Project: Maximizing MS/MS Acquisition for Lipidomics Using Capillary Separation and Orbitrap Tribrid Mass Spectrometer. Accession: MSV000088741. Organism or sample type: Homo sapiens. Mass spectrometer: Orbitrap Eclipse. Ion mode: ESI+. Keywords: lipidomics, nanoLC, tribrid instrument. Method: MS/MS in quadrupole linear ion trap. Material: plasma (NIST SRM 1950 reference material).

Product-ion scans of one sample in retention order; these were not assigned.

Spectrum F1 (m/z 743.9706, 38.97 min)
{"peak_list": [[86.1061, 103], [184.0461, 999], [238.9601, 156], [270.7800, 101], [271.1150, 130], [412.8120, 130], [413.7231, 171], [427.8190, 118], [428.7930, 204], [469.6671, 117], [470.7541, 151], [497.7820, 177], [512.7510, 287], [538.7170, 101], [539.0320, 123], [539.8881, 595], [621.4171, 102], [621.8640, 316]]}

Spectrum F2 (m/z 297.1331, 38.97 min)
{"peak_list": [[54.9790, 193], [56.9041, 326], [69.0050, 146], [70.9710, 108], [72.9690, 246], [81.1151, 112], [83.0620, 84], [85.0110, 103], [91.0530, 298], [93.0910, 87], [95.1201, 102], [97.0960, 120], [225.1430, 321], [226.0650, 134], [227.0441, 999], [229.0641, 156], [281.0320, 110], [283.0650, 156]]}

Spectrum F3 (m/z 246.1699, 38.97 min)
{"peak_list": [[54.9831, 219], [68.9750, 490], [72.9940, 126], [80.9460, 88], [83.0580, 209], [94.9530, 141], [109.0041, 92], [110.9640, 162], [115.1070, 999], [119.0700, 186], [143.9050, 115], [159.9561, 99], [160.9621, 103], [161.9841, 370], [171.9780, 97], [176.1410, 96], [204.1070, 118], [217.9971, 111]]}

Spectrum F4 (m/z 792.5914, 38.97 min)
{"peak_list": [[81.0590, 105], [83.0250, 58], [85.0700, 54], [97.1001, 63], [121.1291, 59], [183.1630, 78], [183.9921, 285], [315.3460, 77], [491.4001, 90], [493.4471, 319], [495.4771, 999], [519.5190, 795], [521.4960, 258], [547.5071, 427], [549.5840, 104], [575.5391, 546], [577.5411, 257], [603.5850, 92]]}

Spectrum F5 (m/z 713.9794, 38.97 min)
{"peak_list": [[354.8030, 314], [355.1440, 157], [382.7700, 999], [397.8470, 218], [424.7921, 607], [440.7330, 189], [466.7800, 513], [467.2190, 301], [481.7601, 226], [508.8871, 991], [512.7230, 317], [513.9661, 158], [540.9170, 461], [547.9031, 153], [561.9000, 182], [576.9390, 658], [589.8740, 182], [603.9650, 579]]}

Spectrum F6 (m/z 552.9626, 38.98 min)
{"peak_list": [[223.0850, 27], [227.0030, 22], [239.1670, 45], [240.0410, 49], [241.1050, 48], [300.0660, 22], [356.7760, 287], [372.0790, 23], [383.6930, 32], [384.7310, 999], [398.8760, 27], [426.8061, 611], [468.8470, 348], [510.8711, 180]]}

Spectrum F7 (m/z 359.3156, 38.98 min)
{"peak_list": [[57.0260, 149], [71.0380, 122], [72.9790, 79], [81.0770, 110], [83.0041, 44], [91.0210, 70], [95.0370, 167], [97.0990, 122], [99.1040, 999], [100.0420, 480], [109.1311, 96], [123.1261, 59], [177.0400, 51], [178.0141, 43], [202.0601, 42], [226.0871, 48], [270.1430, 163], [341.3260, 186]]}

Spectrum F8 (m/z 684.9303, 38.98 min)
{"peak_list": [[72.9181, 177], [91.0390, 172], [221.2310, 190], [221.9941, 172], [224.9230, 229], [239.1341, 537], [299.9761, 174], [355.0640, 487], [356.1950, 450], [359.0771, 999], [359.9670, 870], [360.3180, 296], [429.0571, 529], [430.0900, 695], [430.4601, 177], [468.8440, 226], [518.9210, 355], [620.8721, 245]]}

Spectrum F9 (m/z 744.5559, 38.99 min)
{"peak_list": [[86.1060, 32], [184.0430, 999], [239.1670, 27], [271.0820, 66], [272.0260, 51], [455.7480, 28], [497.8521, 21], [539.8500, 87], [603.5311, 114]]}

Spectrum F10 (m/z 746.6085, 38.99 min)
{"peak_list": [[83.0720, 28], [86.0760, 30], [133.0900, 23], [146.9490, 93], [184.0661, 999], [185.1201, 42], [267.2330, 21], [273.8980, 23], [286.1631, 70], [401.3161, 34], [491.1580, 26], [499.6080, 27], [542.8130, 31], [582.3780, 31], [601.5270, 38], [623.4980, 118], [623.8881, 28], [729.6360, 26]]}

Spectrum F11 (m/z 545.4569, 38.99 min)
{"peak_list": [[67.0000, 596], [68.9680, 343], [71.0600, 169], [83.0020, 416], [92.9721, 345], [95.0880, 999], [97.1161, 390], [107.1190, 229], [109.0861, 800], [111.0731, 307], [121.0480, 520], [123.1201, 366], [135.0940, 579], [149.0460, 202], [161.0271, 120], [163.0090, 127], [191.1771, 204], [263.1480, 549]]}

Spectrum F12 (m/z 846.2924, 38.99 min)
{"peak_list": [[149.0860, 248], [184.1330, 284], [221.0020, 555], [225.0330, 568], [239.0670, 999], [286.1660, 235], [295.1430, 433], [298.9030, 296], [299.2850, 215], [369.1131, 270], [439.2100, 143], [546.5571, 206], [547.4811, 211], [548.4260, 543], [549.4700, 449], [574.3940, 333], [575.5391, 505], [603.4590, 246]]}

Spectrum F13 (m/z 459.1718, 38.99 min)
{"peak_list": [[72.9831, 289], [90.9871, 213], [148.9840, 656], [150.0550, 311], [159.0060, 801], [167.0150, 678], [168.1190, 184], [221.0780, 562], [222.0780, 468], [225.0040, 972], [225.8560, 635], [226.1891, 248], [239.0370, 980], [239.9720, 513], [296.0230, 386], [299.0651, 687], [300.1320, 999], [383.2891, 563]]}

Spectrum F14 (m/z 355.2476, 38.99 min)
{"peak_list": [[57.0040, 252], [69.0661, 84], [72.9871, 718], [73.9740, 296], [88.0880, 69], [91.0090, 709], [91.9940, 289], [92.9720, 75], [135.1010, 88], [161.1411, 116], [177.0450, 67], [222.1991, 71], [249.1451, 250], [250.2050, 168], [268.1610, 174], [270.0350, 123], [284.9341, 451], [286.0360, 999]]}

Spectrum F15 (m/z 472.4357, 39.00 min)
{"peak_list": [[74.0120, 658], [84.1040, 269], [88.0820, 401], [128.9690, 266], [153.0980, 362], [231.0630, 812], [270.8490, 319], [280.8931, 335], [298.3511, 267], [322.2701, 279], [356.8250, 999], [357.2421, 785], [373.8210, 290], [374.9451, 290], [384.4091, 400], [384.8010, 469], [385.2760, 275], [412.2220, 555]]}

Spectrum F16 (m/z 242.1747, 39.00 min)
{"peak_list": [[54.9810, 702], [57.0010, 999], [69.0831, 634], [71.0750, 378], [83.1110, 314], [87.9750, 508], [97.0221, 442], [97.9600, 345], [140.1251, 444], [140.9361, 345], [156.8721, 580], [165.1520, 363], [169.1181, 487], [188.1021, 639], [196.1210, 379], [196.9800, 380], [200.0421, 719], [223.9630, 321]]}

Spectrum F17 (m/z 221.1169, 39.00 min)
{"peak_list": [[57.0600, 63], [58.0130, 40], [73.0340, 999], [73.9890, 526], [87.0050, 46], [88.0370, 59], [91.0250, 996], [91.9540, 522], [95.0310, 94], [106.0850, 35], [137.0420, 63], [137.9830, 83], [164.8561, 52], [166.0690, 167], [176.1810, 38], [180.0670, 123], [204.0421, 62], [208.0421, 35]]}

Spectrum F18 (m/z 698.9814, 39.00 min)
{"peak_list": [[148.9931, 430], [167.1191, 190], [221.1100, 626], [222.0740, 240], [225.1130, 452], [225.9061, 357], [227.0361, 187], [238.9610, 999], [240.0290, 419], [294.9340, 266], [295.2600, 199], [296.1220, 327], [298.9831, 385], [369.1410, 243], [370.0760, 264], [472.7180, 153], [556.9840, 273], [635.1110, 204]]}

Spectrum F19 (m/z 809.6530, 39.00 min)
{"peak_list": [[86.1000, 58], [146.9801, 65], [183.9951, 999], [185.0370, 132], [604.6170, 32], [626.6390, 213], [750.6000, 118]]}

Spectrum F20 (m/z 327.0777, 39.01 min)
{"peak_list": [[57.0090, 54], [61.8901, 26], [73.1030, 103], [93.0751, 24], [95.0520, 33], [98.9430, 287], [153.9171, 25], [166.9960, 35], [216.0091, 32], [221.0450, 624], [225.0690, 301], [227.0591, 51], [229.1041, 32], [234.0641, 62], [239.0531, 999], [251.0071, 42], [252.0510, 34], [310.1651, 48]]}

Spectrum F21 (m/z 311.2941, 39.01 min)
{"peak_list": [[56.9300, 81], [69.0470, 77], [73.1051, 200], [83.0410, 62], [85.0340, 32], [91.0061, 183], [94.9550, 35], [97.0850, 36], [108.9800, 32], [111.0930, 48], [123.0830, 44], [221.0630, 833], [223.0900, 34], [225.0160, 418], [226.9010, 42], [238.1590, 48], [239.0181, 999], [293.2140, 63]]}

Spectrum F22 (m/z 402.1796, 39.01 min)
{"peak_list": [[73.0101, 194], [99.0591, 999], [99.9840, 308], [149.0190, 226], [149.9471, 184], [167.0230, 249], [171.1320, 221], [221.0331, 326], [222.0721, 554], [225.0621, 788], [226.0780, 935], [239.0420, 311], [240.0511, 718], [295.0770, 164], [296.1281, 816], [299.1510, 175], [300.0990, 390], [314.1820, 255]]}

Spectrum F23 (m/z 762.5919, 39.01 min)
{"peak_list": [[86.0640, 36], [184.0260, 999], [185.0811, 241], [186.0161, 95]]}

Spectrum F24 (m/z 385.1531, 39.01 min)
{"peak_list": [[72.9890, 158], [90.9800, 265], [148.9990, 226], [167.0290, 206], [221.0660, 201], [222.9690, 344], [225.0020, 803], [226.0870, 409], [227.0070, 999], [229.0441, 144], [239.0420, 360], [241.1070, 375], [297.1470, 155], [298.9730, 122], [299.3100, 129], [299.9270, 167], [301.0351, 264], [358.7340, 405]]}

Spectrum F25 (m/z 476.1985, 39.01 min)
{"peak_list": [[142.0710, 999], [149.0191, 453], [149.9351, 274], [150.9851, 274], [167.0250, 372], [202.0170, 405], [223.0701, 389], [224.0001, 260], [226.0021, 426], [227.0150, 320], [227.9660, 315], [239.9990, 300], [241.1391, 592], [296.1000, 357], [298.1420, 657], [299.9500, 287], [301.0291, 313], [372.1850, 746]]}

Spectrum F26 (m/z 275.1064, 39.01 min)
{"peak_list": [[56.9250, 116], [80.9640, 124], [105.0770, 999], [107.1180, 75], [119.1330, 68], [123.0721, 292], [133.0580, 68], [147.0370, 76], [149.1040, 277], [163.0180, 94], [165.0800, 101], [177.1460, 72], [197.0661, 491], [201.1230, 100], [205.1721, 85], [219.1990, 112], [229.2460, 81], [256.9160, 74]]}

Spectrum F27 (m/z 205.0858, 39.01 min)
{"peak_list": [[54.9491, 263], [56.9991, 270], [87.9261, 357], [95.0700, 322], [119.1321, 246], [122.0490, 552], [128.9051, 238], [135.0920, 319], [136.1071, 564], [146.1040, 795], [148.9671, 294], [150.0611, 999], [159.0110, 380], [159.9120, 503], [164.0130, 419], [177.8860, 659], [187.9600, 692], [190.9070, 457]]}

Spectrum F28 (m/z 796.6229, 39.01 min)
{"peak_list": [[86.0900, 39], [184.0791, 999], [185.0940, 151], [519.5260, 29], [541.4290, 52], [541.7630, 33], [543.4300, 27], [569.4310, 37], [597.5770, 21], [614.4321, 25]]}

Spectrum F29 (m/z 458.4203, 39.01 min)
{"peak_list": [[85.0330, 78], [88.1031, 261], [100.0280, 76], [109.0450, 122], [119.0781, 85], [127.1590, 999], [139.0161, 74], [181.0670, 300], [185.1030, 115], [194.0900, 92], [198.9850, 153], [202.9840, 509], [308.3181, 611], [315.2921, 152], [358.9520, 89], [398.1740, 122], [440.2160, 151], [441.2411, 78]]}

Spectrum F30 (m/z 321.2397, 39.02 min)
{"peak_list": [[54.9890, 206], [57.0370, 481], [71.0750, 211], [81.0720, 544], [83.0530, 562], [95.0090, 536], [97.1060, 559], [98.9510, 999], [109.1130, 456], [111.0770, 312], [121.1230, 531], [123.1300, 416], [135.1700, 276], [149.1110, 295], [205.0660, 213], [227.0050, 184], [261.0500, 265], [303.3120, 465]]}

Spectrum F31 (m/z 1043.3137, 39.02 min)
{"peak_list": [[356.7310, 251], [371.9491, 82], [372.7280, 74], [384.8500, 480], [424.8760, 120], [425.6920, 105], [426.8031, 365], [468.8610, 321], [470.7170, 81], [478.9701, 102], [483.6970, 76], [510.8640, 170], [525.8790, 366], [551.9980, 99], [552.9230, 999], [560.8020, 93], [584.9150, 169], [634.9031, 110]]}

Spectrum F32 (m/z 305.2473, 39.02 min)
{"peak_list": [[54.9730, 64], [69.0191, 400], [70.9671, 49], [72.8950, 29], [81.1060, 86], [83.0480, 40], [99.1120, 162], [111.1421, 999], [113.0490, 142], [120.9740, 32], [127.0320, 33], [133.1280, 52], [159.0641, 36], [198.9421, 57], [215.1801, 101], [233.2160, 36], [262.2020, 49], [287.2461, 39]]}

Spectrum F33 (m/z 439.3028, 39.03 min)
{"peak_list": [[56.9410, 134], [69.0581, 23], [71.0130, 40], [81.0601, 25], [84.0031, 24], [85.0651, 48], [95.0970, 21], [102.0560, 65], [109.0681, 31], [178.9990, 21], [202.0891, 24], [327.0920, 796], [345.0001, 27], [379.1780, 83], [383.2071, 999], [421.3990, 25]]}

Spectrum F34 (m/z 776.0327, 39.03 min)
{"peak_list": [[356.7910, 163], [384.7950, 473], [399.8540, 158], [400.7160, 112], [426.7851, 637], [441.7870, 326], [468.9011, 597], [483.8300, 417], [510.9430, 999], [514.7700, 613], [515.7811, 145], [526.9880, 246], [542.9221, 632], [552.9690, 134], [578.9401, 458], [591.9291, 146], [605.9800, 412], [715.9780, 587]]}

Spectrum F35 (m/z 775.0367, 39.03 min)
{"peak_list": [[184.1310, 108], [314.3650, 557], [315.3871, 999], [398.7320, 125], [425.7580, 307], [440.6980, 179], [467.8610, 317], [482.8260, 138], [509.8871, 575], [513.8881, 143], [526.0450, 120], [537.0831, 93], [541.8280, 269], [551.9641, 83], [577.9100, 335], [590.9750, 102], [604.9891, 210], [714.9860, 304]]}

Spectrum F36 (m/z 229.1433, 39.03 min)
{"peak_list": [[54.9641, 161], [56.9690, 127], [71.0740, 41], [83.0841, 118], [84.9950, 42], [88.1140, 169], [95.0720, 111], [99.1320, 45], [100.0640, 999], [105.0260, 106], [109.0900, 48], [111.0421, 59], [114.1171, 170], [115.1200, 169], [140.8861, 41], [150.9580, 74], [154.9400, 45], [183.0490, 66]]}

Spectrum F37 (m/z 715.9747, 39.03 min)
{"peak_list": [[356.7820, 465], [384.8050, 961], [399.7370, 329], [400.9250, 233], [426.8470, 957], [441.7010, 421], [468.8401, 723], [483.9680, 384], [510.9320, 999], [514.8311, 481], [522.0090, 145], [542.8901, 349], [563.8930, 183], [564.8840, 167], [578.9951, 612], [591.9910, 264], [605.9360, 574], [715.9821, 182]]}

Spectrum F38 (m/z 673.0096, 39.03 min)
{"peak_list": [[353.0790, 230], [357.9180, 203], [381.0621, 322], [395.8400, 300], [423.0601, 342], [437.7890, 350], [438.6851, 290], [464.7411, 999], [479.2451, 253], [480.0361, 292], [506.6031, 461], [507.0681, 490], [521.7581, 201], [522.3270, 221], [522.8931, 283], [548.8571, 782], [549.1630, 576], [580.7350, 239]]}

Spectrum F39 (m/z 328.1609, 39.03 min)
{"peak_list": [[56.9980, 130], [70.9820, 54], [73.0631, 85], [81.0380, 59], [90.9910, 138], [99.0410, 205], [123.0781, 55], [151.9190, 56], [153.1151, 91], [153.9851, 129], [171.0040, 55], [175.9581, 53], [221.0470, 790], [224.8990, 298], [233.1540, 110], [233.9490, 163], [239.0820, 999], [243.9931, 58]]}

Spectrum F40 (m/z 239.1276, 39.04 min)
{"peak_list": [[55.0201, 126], [56.9870, 343], [73.0781, 399], [80.9870, 116], [89.0290, 368], [91.0760, 542], [94.9040, 143], [99.0700, 114], [105.1040, 458], [109.0440, 151], [123.1330, 191], [133.1090, 128], [136.9221, 115], [141.1101, 98], [161.0230, 109], [168.9410, 101], [211.1840, 119], [221.0531, 999]]}

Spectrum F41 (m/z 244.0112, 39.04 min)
{"peak_list": [[54.9141, 655], [56.9540, 23], [72.9620, 249], [83.0881, 999], [94.9230, 29], [103.0050, 24], [111.9940, 29], [129.9740, 41], [131.9720, 26], [144.0950, 25], [157.9351, 22], [159.9621, 153], [162.0470, 29], [170.0270, 30], [187.1601, 27], [187.9920, 24], [215.9920, 61], [226.0141, 37]]}

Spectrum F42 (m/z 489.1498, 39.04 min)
{"peak_list": [[73.0421, 221], [104.9930, 721], [120.0030, 115], [123.0660, 782], [148.8630, 142], [204.8960, 98], [328.2421, 170], [355.3721, 171], [369.2350, 103], [377.1260, 217], [400.9160, 435], [411.1300, 999], [412.2661, 178], [416.3430, 103], [418.7780, 371], [419.1530, 502], [471.2981, 124], [472.5291, 211]]}

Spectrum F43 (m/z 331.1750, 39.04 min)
{"peak_list": [[57.0480, 160], [70.9940, 121], [73.0240, 59], [81.0250, 74], [85.0300, 79], [91.0920, 69], [95.0141, 118], [98.9530, 999], [108.0830, 148], [109.1060, 75], [121.0271, 67], [135.1121, 66], [149.0010, 125], [160.9661, 67], [176.9360, 61], [228.9910, 79], [271.0941, 174], [313.1690, 84]]}

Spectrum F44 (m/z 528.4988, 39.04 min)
{"peak_list": [[86.0161, 39], [102.0971, 285], [103.1280, 42], [104.1400, 839], [145.1340, 20], [184.0531, 999], [258.1800, 31], [346.1610, 24], [511.5050, 242]]}

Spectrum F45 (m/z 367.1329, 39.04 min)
{"peak_list": [[74.0600, 45], [87.0540, 49], [101.1220, 999], [109.0590, 59], [131.0490, 41], [197.0480, 679], [198.0450, 547], [239.0041, 53], [245.1570, 61], [277.0891, 40], [283.1481, 40], [306.3170, 52], [311.3840, 46], [325.8781, 50], [333.0410, 44], [350.1931, 86], [353.4190, 60], [353.8680, 86]]}

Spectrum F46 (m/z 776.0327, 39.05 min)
{"peak_list": [[386.9831, 316], [427.8090, 216], [428.7120, 552], [429.1310, 309], [443.9560, 192], [470.4261, 216], [470.7900, 565], [512.8621, 999], [516.8911, 467], [528.8441, 185], [539.7761, 206], [543.8381, 280], [544.9230, 614], [554.7601, 193], [580.9481, 436], [593.9830, 249], [607.9940, 675], [718.0610, 614]]}

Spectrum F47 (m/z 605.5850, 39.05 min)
{"peak_list": [[69.0991, 47], [71.0301, 43], [81.0611, 88], [83.0601, 37], [84.9930, 42], [95.0470, 82], [97.0010, 98], [109.0650, 68], [120.9980, 41], [123.0041, 48], [135.0870, 38], [254.2061, 41], [265.0191, 42], [265.3220, 70], [299.2560, 999], [346.3650, 721], [570.6130, 515], [587.6510, 77]]}

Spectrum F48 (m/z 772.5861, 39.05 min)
{"peak_list": [[86.0920, 42], [148.9760, 32], [167.0860, 23], [184.0540, 999], [185.1040, 24], [221.1200, 57], [225.0560, 86], [239.0750, 121], [268.2670, 36], [294.9870, 21], [299.0450, 53], [772.5801, 102]]}

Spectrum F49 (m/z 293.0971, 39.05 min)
{"peak_list": [[56.9310, 98], [58.9750, 95], [83.0950, 51], [84.9400, 48], [95.0461, 67], [101.0210, 672], [121.0060, 52], [123.0171, 999], [135.0710, 70], [137.0730, 44], [148.9821, 249], [177.1400, 54], [191.1510, 49], [197.1260, 159], [233.1800, 74], [237.1080, 56], [251.0781, 55], [275.1530, 69]]}

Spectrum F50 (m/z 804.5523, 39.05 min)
{"peak_list": [[95.0000, 32], [123.1630, 27], [146.9990, 205], [184.0140, 241], [185.1710, 28], [313.2231, 90], [495.6941, 34], [522.4370, 36], [549.5760, 29], [551.2740, 93], [599.5891, 146], [607.3400, 62], [621.4960, 999], [663.5350, 34], [745.5870, 375], [746.1910, 38], [786.9351, 20]]}

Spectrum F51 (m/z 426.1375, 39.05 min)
{"peak_list": [[57.0040, 73], [59.0150, 57], [71.0690, 49], [101.0370, 192], [210.1161, 57], [228.9910, 999], [271.0060, 812], [289.0130, 96], [326.3260, 48], [349.0540, 220], [354.2520, 49], [354.6970, 102], [356.2860, 51], [356.7550, 50], [369.6671, 51], [383.7411, 392], [384.3330, 49], [408.7621, 57]]}

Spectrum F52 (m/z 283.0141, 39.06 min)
{"peak_list": [[54.9660, 101], [56.9680, 25], [88.0910, 360], [142.0811, 999]]}

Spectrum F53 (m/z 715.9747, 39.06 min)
{"peak_list": [[357.7120, 240], [384.8040, 359], [385.6941, 691], [399.7030, 263], [400.8050, 229], [401.7710, 180], [426.8930, 184], [427.8550, 775], [441.8771, 171], [468.8950, 211], [469.8370, 585], [511.8770, 999], [515.8020, 300], [522.8511, 185], [542.6440, 188], [543.7640, 198], [579.8331, 576], [607.0500, 505]]}

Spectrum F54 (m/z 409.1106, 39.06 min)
{"peak_list": [[109.0580, 35], [228.9301, 999], [246.9880, 85], [270.9441, 364], [288.7510, 24], [289.0980, 44], [348.8470, 24], [349.1540, 41], [353.0870, 36], [381.0450, 25], [391.2950, 33], [392.2090, 20]]}

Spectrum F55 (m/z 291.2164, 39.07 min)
{"peak_list": [[57.0241, 436], [68.9201, 101], [81.0390, 161], [89.0791, 94], [95.0210, 176], [105.0350, 345], [109.0610, 119], [121.0141, 999], [123.0071, 296], [133.0331, 148], [149.0990, 100], [189.0701, 146], [197.0591, 509], [213.1090, 112], [217.1290, 114], [231.1891, 171], [255.2681, 111], [273.2350, 157]]}

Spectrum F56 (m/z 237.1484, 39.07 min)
{"peak_list": [[56.9640, 596], [58.9520, 594], [69.0530, 330], [81.0490, 398], [83.0630, 251], [85.0771, 187], [95.0520, 533], [97.0340, 320], [107.1120, 210], [109.1051, 256], [121.0160, 412], [135.0710, 287], [137.0881, 237], [149.0171, 314], [158.9640, 181], [161.0851, 205], [163.0570, 231], [220.0461, 999]]}

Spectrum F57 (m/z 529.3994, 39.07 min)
{"peak_list": [[86.0530, 33], [102.0790, 233], [103.0250, 39], [104.1031, 715], [184.0170, 999], [257.9921, 27], [411.0640, 23], [510.9460, 25], [511.4290, 169], [511.8470, 21]]}

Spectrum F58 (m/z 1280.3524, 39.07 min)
{"peak_list": [[148.9980, 500], [167.0690, 235], [168.0861, 259], [221.1080, 620], [225.1371, 598], [226.0970, 401], [227.0120, 352], [239.0060, 462], [285.1080, 287], [299.1421, 999], [299.9160, 405], [301.0220, 633], [355.0800, 667], [356.1071, 263], [357.0500, 587], [359.2110, 559], [360.0680, 414], [360.9300, 531]]}

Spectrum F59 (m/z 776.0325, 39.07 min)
{"peak_list": [[239.1391, 426], [255.0811, 453], [270.8350, 640], [271.2230, 638], [386.7100, 591], [403.8750, 454], [429.6851, 430], [444.8390, 498], [512.8051, 409], [513.2780, 382], [513.8070, 478], [524.7940, 391], [529.8561, 435], [545.9241, 391], [567.0680, 678], [582.0510, 579], [594.9271, 999], [718.8831, 533]]}

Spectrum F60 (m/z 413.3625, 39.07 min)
{"peak_list": [[56.9530, 296], [85.0190, 188], [86.9300, 162], [101.0930, 194], [102.1010, 350], [111.0800, 520], [128.9400, 379], [133.0300, 125], [146.8220, 153], [171.0791, 251], [189.1850, 232], [202.0640, 123], [267.1780, 192], [301.2650, 571], [329.0370, 136], [341.2291, 125], [357.6800, 999], [395.4491, 141]]}
